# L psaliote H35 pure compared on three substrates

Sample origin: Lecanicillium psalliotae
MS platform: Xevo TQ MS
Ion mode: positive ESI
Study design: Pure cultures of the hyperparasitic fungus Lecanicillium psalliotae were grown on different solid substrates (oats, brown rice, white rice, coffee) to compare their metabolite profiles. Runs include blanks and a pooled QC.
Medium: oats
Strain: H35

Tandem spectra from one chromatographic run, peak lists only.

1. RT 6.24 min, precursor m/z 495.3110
81.0743 0.013, 97.0993 0.017, 104.1080 0.013, 156.1395 0.011, 184.0707 0.071, 184.0860 0.043, 196.9901 0.012, 278.2222 0.010, 304.9529 0.018, 323.9634 0.012, 339.3203 0.012, 355.1829 0.047, 411.2523 0.011, 413.2836 0.012, 423.3263 0.012, 433.2636 0.015, 437.2674 0.017, 439.2448 0.022, 451.3128 0.025, 456.2450 0.010, 467.3050 0.012, 477.2955 0.052, 478.2575 0.011, 478.3300 0.040, 479.2626 0.012, 479.3321 0.022, 480.2695 0.019, 495.3072 1.000

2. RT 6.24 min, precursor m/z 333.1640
109.1031 0.385, 132.9739 0.312, 149.1326 0.459, 162.9741 0.330, 223.0843 0.395, 233.1481 1.000, 236.1528 0.477, 241.1939 0.330, 251.0794 0.284, 253.0598 0.316, 253.0746 0.344, 255.2227 0.633, 259.1227 0.495, 261.1659 0.266, 273.0687 0.284, 279.1470 0.780, 279.1609 0.355, 281.1633 0.881, 285.0048 0.459, 289.1046 0.753, 291.2090 0.440, 295.2325 0.312, 296.0918 0.340, 298.2140 0.354, 305.2640 0.745, 316.2226 0.879, 317.2181 0.973, 317.2395 0.449

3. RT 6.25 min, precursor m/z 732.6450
121.0989 0.169, 171.0853 0.144, 172.9948 0.203, 195.0032 0.137, 353.2766 0.101, 355.2816 0.112, 361.1084 0.110, 387.2039 0.435, 394.2905 0.137, 401.1641 1.000, 402.1639 0.255, 402.1826 0.174, 403.1601 0.335, 404.1809 0.101, 404.2876 0.103, 488.8755 0.123, 491.3646 0.105, 563.3021 0.152, 714.5509 0.395, 714.5768 0.203, 714.6601 0.105, 732.6440 0.173

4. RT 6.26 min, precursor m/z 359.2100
181.1019 0.347, 193.1198 0.200, 195.1007 0.248, 205.0410 0.131, 260.1986 0.208, 265.0905 0.214, 270.1199 0.136, 289.9914 0.104, 305.2285 0.120, 317.1214 0.112, 317.2163 0.124, 318.2396 0.187, 319.2246 1.000, 320.2204 0.180, 320.2502 0.288, 321.2558 0.103, 327.2362 0.117, 332.7496 0.144, 334.2861 0.107, 344.2558 0.115, 359.2053 0.622

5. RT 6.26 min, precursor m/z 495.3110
67.0573 0.008, 104.1087 0.019, 156.1523 0.009, 184.0722 0.053, 184.1634 0.009, 219.0613 0.008, 258.1168 0.011, 299.2350 0.008, 299.2558 0.010, 330.9739 0.013, 349.0165 0.010, 353.2845 0.009, 354.1512 0.012, 360.0052 0.008, 389.0655 0.007, 449.2355 0.008, 457.2439 0.008, 477.2652 0.010, 477.3055 0.033, 478.3087 0.011, 478.3354 0.021, 479.2897 0.026, 479.3300 0.008, 495.3080 1.000

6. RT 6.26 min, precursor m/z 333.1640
147.1212 0.154, 152.9919 0.302, 154.1222 0.157, 168.9949 0.172, 180.1417 0.340, 184.9952 0.168, 195.1232 0.233, 197.1192 0.176, 199.0239 0.153, 210.1494 0.252, 224.1509 0.160, 225.0928 0.179, 235.0266 0.157, 250.0765 0.218, 251.0487 0.199, 251.9341 0.206, 279.1459 0.248, 281.1636 1.000, 291.1068 0.151, 296.2623 0.199, 297.2184 0.180, 299.0237 0.768, 305.2621 0.206, 316.2206 0.230, 317.2675 0.408

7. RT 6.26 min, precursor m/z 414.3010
109.1034 0.272, 119.0882 0.397, 156.0900 0.281, 159.1155 0.451, 199.1082 0.333, 204.1178 0.673, 250.0900 0.268, 270.1406 0.288, 279.9929 0.405, 281.0959 0.281, 294.1241 0.294, 332.1552 0.314, 333.1421 0.327, 334.1591 0.300, 335.1904 1.000, 345.1477 0.562, 355.2251 0.503, 369.2690 0.307, 372.3063 0.542, 373.1525 0.477, 373.2108 0.641, 375.1971 0.599, 375.2475 0.996, 377.1868 0.756, 383.2111 0.418, 395.2927 0.562, 396.2248 0.281, 399.2968 0.738

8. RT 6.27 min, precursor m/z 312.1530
81.0713 0.210, 83.0902 0.287, 100.9716 0.180, 119.0860 0.317, 123.1200 0.158, 138.0098 0.197, 147.1177 0.167, 214.0877 0.157, 222.0990 0.140, 226.0309 0.294, 228.0941 0.134, 229.0311 0.127, 253.9363 0.187, 255.1098 0.127, 255.1553 0.194, 256.2079 0.134, 270.0620 0.321, 271.1108 0.231, 272.2502 0.251, 273.1109 0.335, 273.1884 0.156, 275.0766 0.127, 281.2552 0.277, 293.1836 0.167, 295.1683 0.144, 312.1563 1.000

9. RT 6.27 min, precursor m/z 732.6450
121.1037 0.923, 229.1445 0.511, 261.2146 0.478, 368.3506 0.598, 394.2996 0.565, 403.2432 0.782, 422.0921 0.435, 502.4636 1.000, 509.3152 0.587, 515.1226 0.456, 520.1135 0.543, 539.3484 0.565, 589.3627 0.511, 619.5239 0.576, 649.2775 0.717, 653.0239 0.489, 688.1362 0.685, 688.4214 0.467, 692.5608 0.435, 697.4139 0.696, 699.4357 0.489, 717.4000 0.478, 717.5066 0.522

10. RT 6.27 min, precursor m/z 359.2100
187.1459 0.144, 190.9976 0.172, 199.0426 0.119, 217.0940 0.181, 248.1425 0.184, 257.1286 0.195, 258.2756 0.122, 259.1186 0.138, 279.0503 0.195, 291.2412 0.240, 295.1602 0.127, 315.1601 0.127, 317.1469 0.161, 317.2111 0.169, 318.1365 0.148, 319.2289 1.000, 320.1584 0.189, 320.2216 0.234, 320.2546 0.763, 320.2711 0.143, 321.1258 0.170, 321.2361 0.198, 321.2696 0.125, 326.1695 0.144, 334.2275 0.122, 340.3074 0.150, 343.3081 0.172, 344.2523 0.204

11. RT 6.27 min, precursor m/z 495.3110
104.1013 0.013, 104.1111 0.008, 121.0998 0.008, 184.0746 0.038, 206.1936 0.009, 208.9056 0.008, 211.0616 0.011, 334.9935 0.013, 340.3153 0.010, 352.1539 0.018, 417.0722 0.009, 419.0667 0.009, 435.2773 0.012, 451.2920 0.008, 453.0884 0.018, 453.2960 0.008, 453.3224 0.014, 455.0830 0.015, 470.1948 0.008, 477.2574 0.008, 477.2942 0.063, 478.2861 0.009, 478.3329 0.022, 481.2947 0.009, 495.3063 1.000

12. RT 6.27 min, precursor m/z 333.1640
104.9481 0.291, 107.0856 0.333, 121.0990 0.487, 158.9748 0.305, 183.0824 0.350, 185.1255 0.308, 217.0578 0.308, 222.8797 0.308, 250.0751 0.658, 277.1518 0.325, 279.1407 0.743, 286.0913 0.573, 287.1329 0.282, 291.1036 0.419, 293.0860 0.299, 295.1533 0.299, 298.7668 1.000, 306.2844 0.308, 316.1799 0.308, 316.2288 0.547, 317.2383 0.863, 319.2606 0.325

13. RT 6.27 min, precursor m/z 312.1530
95.0848 0.160, 118.9960 0.173, 135.1209 0.176, 137.0099 0.160, 149.0072 0.361, 151.0219 0.206, 153.0255 0.170, 167.1044 0.211, 172.9952 0.425, 175.0148 0.141, 197.9414 0.114, 230.9375 0.127, 231.0880 0.143, 232.1494 0.147, 242.0770 0.116, 255.1802 0.332, 262.1316 0.116, 270.1084 0.127, 271.0647 0.186, 271.1079 0.141, 271.1447 0.165, 273.1875 1.000, 274.1886 0.368, 281.2438 0.165, 295.2136 0.130

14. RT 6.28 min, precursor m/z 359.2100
145.0996 0.090, 148.1255 0.055, 159.1129 0.109, 203.1807 0.049, 217.0773 0.056, 218.9035 0.075, 233.2300 0.054, 240.2636 0.061, 243.1350 0.073, 251.0548 0.056, 261.1425 0.051, 313.1734 0.049, 314.2444 0.092, 317.1110 0.076, 318.1462 0.078, 318.1870 0.052, 318.2452 0.058, 319.1170 0.074, 319.2230 1.000, 320.2236 0.080, 320.2581 0.338, 343.2603 0.057, 343.3030 0.110, 344.1875 0.066

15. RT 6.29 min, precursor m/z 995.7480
699.3543 1.000, 700.3555 0.263

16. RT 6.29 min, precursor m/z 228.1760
67.0514 0.410, 81.0727 0.612, 88.0747 0.350, 101.9644 0.362, 102.0942 0.321, 103.9658 0.450, 107.0853 0.362, 109.1024 0.362, 127.9586 0.537, 129.0714 1.000, 131.1229 0.537, 148.0878 0.711, 153.9447 0.312, 170.9960 0.512, 171.1143 0.862, 173.0970 0.475, 182.0769 0.450, 183.1151 0.350, 188.0366 0.273, 189.1218 0.550, 198.0621 0.287, 199.1519 0.400, 200.1377 0.387, 201.1360 0.387, 203.1425 0.413, 212.0860 0.325

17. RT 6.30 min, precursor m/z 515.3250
88.9516 0.019, 93.0713 0.035, 150.1306 0.013, 168.1297 0.016, 168.9757 0.013, 189.1631 0.011, 239.0559 0.020, 261.2140 0.012, 279.2187 0.011, 298.6927 0.011, 335.2535 0.032, 353.2655 0.017, 380.9449 0.011, 407.2410 0.012, 416.2394 0.012, 417.2364 0.012, 423.3237 0.016, 425.3360 0.022, 441.3250 0.018, 473.3122 0.021, 475.2973 0.012, 477.2551 0.011, 477.2919 0.027, 497.3532 0.012, 498.3769 0.013, 499.3662 0.011, 511.2135 0.023, 515.3177 1.000

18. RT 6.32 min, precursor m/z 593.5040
107.0505 1.000, 107.0857 0.394, 135.0769 0.372, 149.0980 0.396, 184.1720 0.871, 185.0791 0.453, 185.1745 0.584, 189.1642 0.460, 203.1763 0.473, 240.1795 0.446, 260.2071 0.622, 271.2371 0.351, 315.2309 0.473, 334.7481 0.392, 366.3393 0.473, 417.3412 0.385, 428.3716 0.439, 437.2666 0.399, 480.1699 0.446, 503.4239 0.577, 521.4324 0.922, 525.2090 0.378, 575.2629 0.365

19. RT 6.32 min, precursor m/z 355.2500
114.9866 0.021, 121.1050 0.030, 137.1353 0.018, 151.1476 0.016, 155.0153 0.030, 156.9840 0.032, 157.0990 0.016, 158.9757 0.031, 160.9893 0.024, 167.0721 0.024, 171.0176 0.016, 172.9921 0.054, 175.0175 0.016, 185.0138 0.020, 187.0086 0.048, 200.0254 0.023, 229.0518 0.018, 230.8157 0.018, 265.2576 0.019, 271.2027 0.016, 299.0987 0.026, 299.1398 0.017, 313.1083 0.063, 315.0920 0.024, 315.1889 0.019, 317.1045 0.016, 317.2079 0.026, 355.2456 1.000

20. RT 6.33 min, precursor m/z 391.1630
147.1157 0.079, 156.9796 0.168, 170.9939 0.208, 185.0138 0.141, 199.1455 0.090, 213.0457 0.072, 223.0413 0.077, 250.1646 0.088, 258.2142 0.231, 259.0740 0.071, 259.1455 0.071, 269.0571 0.099, 296.0845 0.079, 298.0995 0.089, 311.1129 0.150, 336.2677 0.077, 337.1969 0.144, 347.2971 0.192, 349.1293 0.102, 349.1463 0.122, 350.1589 0.284, 350.1791 0.139, 351.1219 0.172, 351.1656 0.238, 353.1359 0.118, 353.1622 1.000, 353.2603 0.096, 354.1626 0.183

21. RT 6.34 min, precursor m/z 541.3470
89.0619 0.183, 131.0882 0.152, 218.9737 0.247, 265.2511 0.152, 340.3182 0.254, 341.3332 0.174, 343.1483 1.000, 343.1748 0.154, 383.2605 0.146, 385.1677 0.149, 393.1214 0.379, 411.2781 0.201, 417.2532 0.273, 445.2027 0.178, 469.2857 0.198, 482.2757 0.186, 485.2986 0.163, 499.2664 0.151, 499.3164 0.219, 500.3464 0.171, 501.3070 0.155, 502.7879 0.224, 515.4786 0.175, 524.3253 0.349, 525.4167 0.244, 539.5385 0.493

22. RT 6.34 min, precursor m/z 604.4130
87.0441 0.361, 88.0451 0.039, 121.0639 0.243, 133.0689 0.028, 135.1158 0.045, 149.1256 0.041, 157.1037 0.035, 177.1277 1.000, 178.1311 0.136, 207.0854 0.044, 207.1021 0.248, 219.1383 0.061, 263.1638 0.562, 264.1679 0.049, 272.1836 0.040, 343.1475 0.036, 392.2910 0.029, 508.3906 0.102, 513.3694 0.038, 515.2625 0.032, 527.3188 0.038, 535.3252 0.040, 587.4153 0.038, 604.4083 0.088

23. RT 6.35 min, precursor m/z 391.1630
109.1059 0.318, 113.0922 0.376, 121.0985 0.333, 149.9807 0.419, 166.9831 0.362, 185.0101 0.743, 221.1365 0.501, 224.0211 0.390, 227.0480 0.333, 227.1475 0.342, 227.1774 0.482, 311.1079 0.733, 323.1931 0.357, 349.1840 1.000, 350.1169 0.362, 350.1871 0.464, 350.2453 0.386, 351.2075 0.921, 351.2555 0.661, 352.2563 0.593, 353.1606 0.904, 353.2538 0.959, 353.2703 0.880, 354.1587 0.342, 374.2697 0.429, 375.2619 0.472, 375.3011 0.342, 377.2501 0.323

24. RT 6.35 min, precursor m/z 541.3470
108.0555 0.326, 133.0872 0.296, 147.1179 0.743, 203.1096 0.342, 217.0755 0.326, 283.1724 0.283, 324.9860 0.749, 337.0006 0.283, 337.1656 0.289, 340.3189 1.000, 343.1562 0.518, 344.1581 0.316, 380.2741 0.310, 385.1607 0.326, 405.0827 0.369, 444.2061 0.364, 467.3291 0.406, 485.1281 0.278, 485.2608 0.775, 487.3399 0.289, 499.3326 0.273, 500.3420 0.426, 526.2880 0.503, 539.5407 0.423

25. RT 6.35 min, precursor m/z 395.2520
91.0525 0.476, 121.0691 0.353, 145.1001 0.288, 155.0845 0.307, 156.9809 0.561, 159.1143 0.287, 235.1671 0.252, 236.9295 0.444, 257.0400 0.504, 281.1851 0.307, 299.2502 0.375, 309.2150 0.664, 324.1914 0.417, 325.1328 0.320, 336.1574 0.320, 352.2885 0.302, 353.1607 1.000, 353.2663 0.458, 355.1615 0.326, 355.1838 0.292, 357.1660 0.455, 357.1956 0.369, 377.2881 0.624, 377.3124 0.508, 378.3653 0.284, 379.2154 0.243, 379.3185 0.338, 381.2721 0.265

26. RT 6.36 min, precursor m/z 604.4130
87.0437 0.315, 121.0658 0.213, 122.0687 0.028, 131.0847 0.044, 159.1213 0.028, 163.0753 0.072, 171.1178 0.035, 172.9929 0.054, 177.1280 1.000, 178.1298 0.117, 207.1012 0.230, 208.1027 0.034, 219.1352 0.042, 231.1354 0.029, 263.1523 0.114, 263.1672 0.266, 264.1688 0.027, 295.2281 0.029, 315.1587 0.030, 376.2424 0.032, 403.2589 0.023, 405.2206 0.023, 431.2441 0.029, 586.3046 0.027, 587.3636 0.037, 589.4171 0.022, 604.4125 0.045

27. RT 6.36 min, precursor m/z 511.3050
163.1146 0.015, 184.1712 0.047, 207.0951 0.016, 312.2560 0.020, 326.2363 0.018, 341.1728 0.021, 427.2336 0.045, 428.2363 0.029, 429.2354 0.096, 429.2592 0.149, 430.2400 0.043, 431.2459 0.079, 435.2651 0.022, 451.2809 0.389, 452.2843 0.106, 453.2559 0.013, 453.2946 0.022, 463.3163 0.046, 464.3307 0.018, 471.3394 0.016, 473.2638 0.014, 479.2841 0.019, 493.2765 0.077, 493.2948 0.047, 494.2655 0.024, 494.2944 0.028, 494.3262 0.013, 511.3010 1.000

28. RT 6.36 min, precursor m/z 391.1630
81.0702 0.165, 123.1274 0.161, 142.0752 0.140, 157.1006 0.114, 167.0400 0.112, 233.1010 0.121, 262.2578 0.127, 267.2121 0.199, 269.2308 0.123, 275.1086 0.247, 286.2907 0.125, 311.1114 0.362, 337.1843 0.603, 349.1825 0.605, 349.3979 0.144, 350.1676 0.126, 350.1930 0.124, 351.1846 0.115, 351.2476 0.838, 352.1764 0.123, 353.1628 1.000, 353.1776 0.423, 353.2640 0.188, 355.2678 0.161, 361.2953 0.169, 375.2450 0.123, 375.2905 0.116, 391.1657 0.164

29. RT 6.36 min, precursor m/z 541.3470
93.0714 0.436, 133.0842 0.447, 170.1570 0.551, 193.0475 0.398, 205.1081 0.391, 263.1560 0.654, 275.1115 0.497, 279.1411 0.436, 283.9729 0.429, 297.2140 0.474, 340.3267 0.814, 343.1381 0.694, 343.1591 0.773, 345.0329 0.711, 369.3098 0.414, 375.2549 0.429, 397.1921 0.444, 467.3475 1.000, 481.3080 0.452, 485.2617 0.571, 499.3350 0.549, 509.2962 0.752, 525.2820 0.585, 539.5347 0.918

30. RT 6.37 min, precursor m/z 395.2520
105.0718 0.439, 134.1061 0.428, 145.1008 0.480, 165.0928 0.509, 171.0014 0.402, 189.1657 0.347, 199.1440 0.541, 227.0520 0.387, 227.1391 0.480, 253.0638 0.382, 256.2584 0.480, 271.1124 0.497, 285.1860 0.480, 308.1591 0.439, 311.2780 0.827, 353.1563 0.871, 353.1783 0.730, 354.1674 1.000, 355.1673 0.579, 355.2161 0.691, 356.1595 0.382, 357.1754 0.513, 357.1958 0.609, 361.1857 0.352, 376.3086 0.607, 378.2768 0.382, 379.2935 0.450, 380.2949 0.454
